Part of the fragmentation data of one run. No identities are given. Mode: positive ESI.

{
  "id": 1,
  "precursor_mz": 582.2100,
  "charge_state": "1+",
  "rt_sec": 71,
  "productMz": [167.082, 484.240, 195.076, 344.181, 324.119, 210.124, 227.103, 199.108, 367.161, 441.198, 354.109, 238.119, 423.189, 229.119, 466.230, 296.124, 193.097, 141.066, 129.102, 385.171, 339.168],
  "intensity": [100, 79, 65, 19, 14, 14, 13, 12, 10, 9, 7, 7, 5, 5, 5, 4, 4, 3, 3, 2, 2]
}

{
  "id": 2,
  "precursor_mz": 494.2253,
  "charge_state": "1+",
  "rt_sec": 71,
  "productMz": [494.227, 395.154, 248.101, 266.111, 377.143, 476.214, 477.151, 362.132, 264.132, 405.173, 334.138, 359.133, 230.091, 349.148, 169.058, 380.144, 378.125, 166.086, 155.043, 151.048, 152.032, 170.042, 104.053],
  "intensity": [100, 63, 39, 11, 10, 10, 8, 6, 5, 5, 5, 5, 5, 4, 4, 3, 3, 2, 1, 1, 1, 1, 1]
}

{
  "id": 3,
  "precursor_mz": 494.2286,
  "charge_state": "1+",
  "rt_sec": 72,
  "productMz": [494.227, 395.154, 248.101, 377.144, 476.212, 266.111, 477.154, 405.174, 362.133, 380.144, 359.134, 264.131, 334.139, 349.149, 378.127, 230.091, 169.058, 152.032, 231.075, 104.053, 315.143, 136.076, 166.086],
  "intensity": [100, 62, 40, 11, 11, 9, 9, 9, 6, 6, 6, 5, 5, 4, 4, 4, 3, 3, 1, 1, 1, 1, 1]
}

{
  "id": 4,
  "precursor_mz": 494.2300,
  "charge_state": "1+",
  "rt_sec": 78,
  "productMz": [494.230, 395.154, 248.101, 405.175, 477.155, 266.111, 476.213, 377.142, 362.132, 334.137, 380.142, 331.161, 136.076, 359.133, 349.148, 155.043, 264.132, 169.059, 185.092, 230.090, 152.032, 170.043, 118.086, 151.048, 261.123, 251.101, 249.086, 378.128, 253.022, 102.055, 315.143, 145.061, 260.224],
  "intensity": [100, 57, 37, 15, 14, 11, 9, 9, 8, 8, 8, 6, 6, 6, 5, 5, 5, 4, 4, 2, 2, 2, 2, 2, 2, 2, 2, 1, 1, 1, 1, 1, 1]
}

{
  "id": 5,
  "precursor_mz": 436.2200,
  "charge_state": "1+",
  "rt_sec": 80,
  "productMz": [436.217, 308.158, 391.195, 211.105, 419.190, 138.053, 290.147, 266.111, 262.154, 169.059, 151.048, 273.123],
  "intensity": [100, 33, 29, 15, 11, 5, 3, 3, 2, 1, 1, 1]
}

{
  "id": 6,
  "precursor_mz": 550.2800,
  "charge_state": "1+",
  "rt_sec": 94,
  "productMz": [550.285, 449.237, 488.288, 444.259, 405.211, 506.259, 352.186, 532.273, 308.157, 334.174, 306.178, 290.148, 452.152, 426.249, 462.234, 387.201, 142.047, 86.097, 205.130, 234.121, 431.223, 192.032, 318.145, 347.207, 246.158, 221.090, 233.130, 290.180, 177.100],
  "intensity": [100, 19, 15, 13, 10, 9, 7, 5, 4, 3, 3, 2, 2, 2, 2, 2, 2, 1, 1, 1, 1, 1, 1, 1, 1, 1, 1, 1, 1]
}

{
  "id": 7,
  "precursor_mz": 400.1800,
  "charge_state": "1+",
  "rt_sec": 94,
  "productMz": [400.184, 303.131, 138.053, 204.063, 110.071, 364.177, 214.048, 235.119, 263.140, 382.189, 86.097, 116.071, 127.086, 158.058],
  "intensity": [100, 64, 17, 13, 10, 7, 7, 6, 5, 4, 2, 2, 2, 2]
}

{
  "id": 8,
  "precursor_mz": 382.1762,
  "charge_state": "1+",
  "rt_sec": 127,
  "productMz": [382.175, 269.093, 285.121, 188.068, 138.053, 172.040, 251.082, 198.053, 235.106, 154.084, 217.095, 251.136, 364.166, 267.110, 86.096, 120.081, 346.157],
  "intensity": [100, 31, 30, 13, 12, 9, 8, 5, 5, 4, 3, 2, 2, 2, 1, 1, 1]
}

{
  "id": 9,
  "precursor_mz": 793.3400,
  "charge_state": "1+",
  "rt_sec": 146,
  "productMz": [793.341, 364.118, 382.130, 591.284, 565.193, 320.130, 381.146, 438.169, 763.328, 338.137, 303.124, 268.061, 250.050, 417.149, 348.375, 185.089, 95.872, 129.102],
  "intensity": [100, 37, 21, 11, 6, 5, 5, 5, 4, 4, 4, 4, 3, 3, 3, 3, 3, 2]
}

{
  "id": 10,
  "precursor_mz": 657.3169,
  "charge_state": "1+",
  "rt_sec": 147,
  "productMz": [657.322, 556.275, 595.322, 459.221, 429.261, 639.317, 86.096, 274.153, 613.296, 428.260, 316.164, 362.169, 183.149, 138.053, 229.118, 510.269, 199.108, 427.255, 118.086, 201.087, 336.152, 430.264, 484.291, 387.236, 235.107, 171.093, 441.212, 227.102, 233.127, 229.155, 98.060, 231.074, 484.227, 215.138, 130.065, 126.055],
  "intensity": [100, 24, 14, 10, 5, 4, 3, 3, 3, 3, 2, 2, 2, 2, 2, 2, 1, 1, 1, 1, 1, 1, 1, 1, 1, 1, 1, 1, 1, 1, 1, 1, 1, 1, 1, 1]
}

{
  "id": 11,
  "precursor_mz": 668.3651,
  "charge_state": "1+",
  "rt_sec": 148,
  "productMz": [229.155, 212.103, 440.251, 167.082, 539.270, 184.108, 440.200, 195.076, 201.123, 439.199, 650.301, 309.144, 183.149, 86.097, 343.198, 264.134, 125.071, 326.171, 229.118, 423.226, 377.219, 538.268, 337.175],
  "intensity": [100, 57, 39, 13, 11, 10, 9, 8, 7, 6, 6, 5, 4, 3, 3, 3, 3, 3, 2, 2, 2, 2, 2]
}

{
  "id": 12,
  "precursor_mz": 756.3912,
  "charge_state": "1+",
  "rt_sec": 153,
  "productMz": [756.391, 657.323, 556.275, 229.155, 595.324, 613.296, 546.282, 459.223, 86.097, 336.153, 212.103, 611.318, 183.150, 639.313, 712.368, 435.221, 292.127, 230.158, 545.283, 441.250, 510.273, 274.151, 213.107, 181.098, 290.147, 362.168, 250.130, 211.145, 316.159, 579.726],
  "intensity": [100, 29, 12, 8, 7, 6, 5, 4, 4, 3, 3, 3, 3, 2, 2, 2, 2, 1, 1, 1, 1, 1, 1, 1, 1, 1, 1, 1, 1, 1]
}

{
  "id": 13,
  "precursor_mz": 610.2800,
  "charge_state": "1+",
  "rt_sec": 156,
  "productMz": [610.285, 511.217, 382.174, 285.121, 465.212, 267.091, 493.203, 198.052, 343.198, 138.052, 366.163, 170.043, 155.081],
  "intensity": [100, 57, 17, 9, 6, 3, 3, 2, 2, 2, 2, 2, 1]
}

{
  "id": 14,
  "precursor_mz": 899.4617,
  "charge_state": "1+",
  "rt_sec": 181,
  "productMz": [855.436, 899.464, 404.156, 446.274, 503.224, 347.206, 798.415, 360.165, 213.098, 793.321, 289.091, 386.145, 403.884, 576.665, 485.212, 127.980],
  "intensity": [100, 85, 40, 12, 10, 9, 4, 3, 3, 3, 3, 2, 2, 2, 2, 2]
}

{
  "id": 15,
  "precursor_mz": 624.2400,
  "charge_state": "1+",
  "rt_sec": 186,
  "productMz": [624.247, 527.197, 380.126, 481.189, 285.121, 138.052, 382.181, 338.766, 229.153, 360.816, 296.195, 196.990, 222.157, 88.025],
  "intensity": [100, 17, 16, 13, 4, 4, 3, 3, 3, 3, 3, 3, 2, 2]
}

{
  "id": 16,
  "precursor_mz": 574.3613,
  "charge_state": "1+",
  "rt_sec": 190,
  "productMz": [574.359, 461.274, 364.221, 251.136, 318.216, 475.247, 460.289, 346.212, 154.084, 229.157, 216.124, 477.273, 116.071],
  "intensity": [100, 42, 17, 6, 6, 3, 3, 2, 1, 1, 1, 1, 1]
}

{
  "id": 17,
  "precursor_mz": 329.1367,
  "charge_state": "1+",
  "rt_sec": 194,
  "productMz": [329.136, 255.063, 311.103, 170.081, 259.143, 136.980],
  "intensity": [100, 53, 5, 5, 5, 4]
}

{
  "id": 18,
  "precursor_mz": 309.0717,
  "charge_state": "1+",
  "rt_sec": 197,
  "productMz": [172.043, 309.071, 174.037, 128.053, 263.082, 146.027, 281.092, 100.022, 144.048, 206.030, 208.025, 82.065, 94.065, 176.053, 95.073, 104.051, 164.053, 99.027, 97.012, 192.047, 206.009],
  "intensity": [100, 79, 63, 62, 35, 21, 17, 7, 6, 5, 4, 4, 4, 3, 3, 2, 2, 2, 2, 2, 2]
}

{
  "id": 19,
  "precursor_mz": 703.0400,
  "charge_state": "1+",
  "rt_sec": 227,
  "productMz": [325.068, 128.053, 172.043, 190.032, 146.027, 206.031, 247.090, 100.022],
  "intensity": [100, 22, 21, 13, 11, 3, 2, 2]
}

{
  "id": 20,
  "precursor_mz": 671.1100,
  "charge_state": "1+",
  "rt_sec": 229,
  "productMz": [347.050, 246.002, 573.285, 399.157, 613.721],
  "intensity": [100, 29, 23, 19, 4]
}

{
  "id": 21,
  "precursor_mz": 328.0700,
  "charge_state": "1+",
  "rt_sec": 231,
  "productMz": [328.067, 128.053, 173.046, 191.036, 174.039, 172.043, 129.056, 130.049, 131.052, 193.032, 146.027, 175.042, 148.023, 190.033, 147.031, 192.027, 149.027, 125.886, 140.005, 164.823, 97.108],
  "intensity": [100, 25, 23, 20, 20, 20, 19, 18, 16, 13, 13, 12, 7, 5, 5, 4, 3, 3, 3, 3, 3]
}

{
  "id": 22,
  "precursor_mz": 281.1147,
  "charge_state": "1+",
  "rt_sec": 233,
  "productMz": [263.104, 281.113, 100.022, 102.017, 82.945, 216.951, 190.032, 128.053, 102.037, 218.262, 130.128, 80.898],
  "intensity": [100, 95, 31, 26, 23, 10, 9, 7, 6, 5, 5, 4]
}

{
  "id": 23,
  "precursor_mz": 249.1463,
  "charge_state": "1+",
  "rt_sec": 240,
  "productMz": [249.146, 84.960, 143.997, 125.987, 165.092, 137.059, 231.212, 132.085, 109.085],
  "intensity": [100, 21, 15, 14, 7, 5, 3, 3, 3]
}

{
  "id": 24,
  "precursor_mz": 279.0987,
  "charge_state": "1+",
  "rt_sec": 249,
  "productMz": [279.096, 100.022, 219.057, 80.948, 180.048, 149.023, 201.046, 190.032, 204.044, 156.012, 102.037],
  "intensity": [100, 36, 13, 9, 4, 3, 1, 1, 1, 1, 1]
}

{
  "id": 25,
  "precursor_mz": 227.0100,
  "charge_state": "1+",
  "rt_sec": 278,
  "productMz": [191.037, 227.014, 156.068, 192.045, 164.026, 90.977, 186.222],
  "intensity": [100, 54, 52, 31, 8, 5, 3]
}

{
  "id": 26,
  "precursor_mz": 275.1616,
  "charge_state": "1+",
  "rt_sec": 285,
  "productMz": [275.162, 88.075, 91.009, 186.867, 257.266, 80.948, 108.064],
  "intensity": [100, 3, 3, 3, 3, 3, 3]
}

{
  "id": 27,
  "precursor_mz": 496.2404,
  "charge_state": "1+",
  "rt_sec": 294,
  "productMz": [435.188, 496.241, 167.980, 124.938, 185.991],
  "intensity": [100, 38, 30, 10, 3]
}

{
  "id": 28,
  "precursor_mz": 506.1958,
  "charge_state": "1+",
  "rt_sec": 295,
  "productMz": [213.956, 463.155, 445.144, 269.982, 226.941, 443.128, 506.194, 195.946, 195.003, 208.930, 188.925, 307.136, 309.151, 389.119, 461.141, 486.171, 251.972, 407.130, 441.109, 387.104, 231.968, 312.263, 327.162, 488.250, 244.950, 170.913, 176.994],
  "intensity": [100, 75, 67, 50, 42, 38, 18, 16, 13, 12, 11, 10, 10, 9, 8, 8, 5, 5, 3, 3, 3, 3, 3, 3, 2, 2, 2]
}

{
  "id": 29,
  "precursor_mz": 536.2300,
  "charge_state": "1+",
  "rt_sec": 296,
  "productMz": [447.183, 490.222, 429.172, 228.980, 368.958, 402.763, 400.944, 368.188, 211.829, 354.415],
  "intensity": [100, 11, 10, 8, 6, 6, 6, 5, 5, 5]
}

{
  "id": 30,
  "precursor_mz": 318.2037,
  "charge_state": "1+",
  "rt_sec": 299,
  "productMz": [277.177, 270.280],
  "intensity": [100, 5]
}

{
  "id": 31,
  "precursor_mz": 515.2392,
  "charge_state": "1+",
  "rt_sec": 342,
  "productMz": [175.087, 221.075, 190.032, 187.086],
  "intensity": [100, 80, 74, 9]
}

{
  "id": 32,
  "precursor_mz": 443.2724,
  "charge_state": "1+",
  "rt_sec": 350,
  "productMz": [190.032, 443.274, 207.060, 438.553, 81.662, 126.612, 75.339],
  "intensity": [100, 54, 19, 6, 5, 5, 5]
}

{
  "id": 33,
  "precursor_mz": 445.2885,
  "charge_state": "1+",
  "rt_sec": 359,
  "productMz": [190.032, 445.289, 207.059, 192.047],
  "intensity": [100, 60, 28, 3]
}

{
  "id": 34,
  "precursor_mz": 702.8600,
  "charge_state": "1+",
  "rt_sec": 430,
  "productMz": [226.952, 158.964, 90.977, 362.927, 227.201, 294.939, 430.913],
  "intensity": [100, 55, 45, 17, 5, 5, 2]
}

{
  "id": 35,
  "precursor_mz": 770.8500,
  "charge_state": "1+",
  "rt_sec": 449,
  "productMz": [226.952, 158.964, 90.977, 362.927, 430.915, 195.004, 294.939, 644.232, 288.109, 471.127],
  "intensity": [100, 48, 41, 20, 9, 8, 3, 2, 2, 2]
}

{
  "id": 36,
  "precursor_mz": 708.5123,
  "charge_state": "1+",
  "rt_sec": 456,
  "productMz": [495.266, 607.392, 439.204, 551.329, 663.454, 383.141, 327.078, 200.953],
  "intensity": [100, 59, 56, 53, 49, 27, 9, 5]
}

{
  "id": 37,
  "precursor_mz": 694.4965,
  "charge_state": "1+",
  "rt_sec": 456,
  "productMz": [495.266, 439.204, 607.392, 551.329, 663.455, 383.141, 327.078],
  "intensity": [100, 56, 51, 49, 40, 31, 12]
}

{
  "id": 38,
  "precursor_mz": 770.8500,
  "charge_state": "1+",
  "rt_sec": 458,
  "productMz": [226.952, 158.964, 90.977, 362.927, 195.003, 430.915, 144.040, 660.924, 294.938],
  "intensity": [100, 44, 34, 18, 10, 9, 2, 2, 2]
}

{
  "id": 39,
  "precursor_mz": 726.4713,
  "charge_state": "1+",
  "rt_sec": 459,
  "productMz": [685.437, 164.008, 120.966, 585.485, 563.504, 683.464, 95.086],
  "intensity": [100, 14, 12, 6, 5, 3, 2]
}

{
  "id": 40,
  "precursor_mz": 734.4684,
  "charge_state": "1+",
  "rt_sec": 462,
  "productMz": [734.471, 167.980, 124.938, 184.073, 413.206, 185.991, 435.189, 478.231, 415.225, 301.211, 437.205, 200.952, 299.196, 691.428, 480.250, 176.993, 226.022, 185.077, 226.953, 86.097, 142.948, 142.863, 329.185, 132.131],
  "intensity": [100, 32, 17, 16, 13, 11, 10, 9, 7, 6, 5, 5, 4, 4, 4, 4, 2, 2, 2, 1, 1, 1, 1, 1]
}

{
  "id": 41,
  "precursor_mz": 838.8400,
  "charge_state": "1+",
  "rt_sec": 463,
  "productMz": [226.952, 158.964, 90.977, 362.927, 430.914, 294.939],
  "intensity": [100, 43, 29, 26, 20, 5]
}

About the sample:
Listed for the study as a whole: Pseudomonas, Bacillus
Mass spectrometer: Q Exactive
Preparation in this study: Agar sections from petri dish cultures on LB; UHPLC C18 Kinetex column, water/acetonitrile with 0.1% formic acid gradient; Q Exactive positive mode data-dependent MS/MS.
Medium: LB agar
Time: 96 h
Title: Pseud Bac timecourse 2
MassIVE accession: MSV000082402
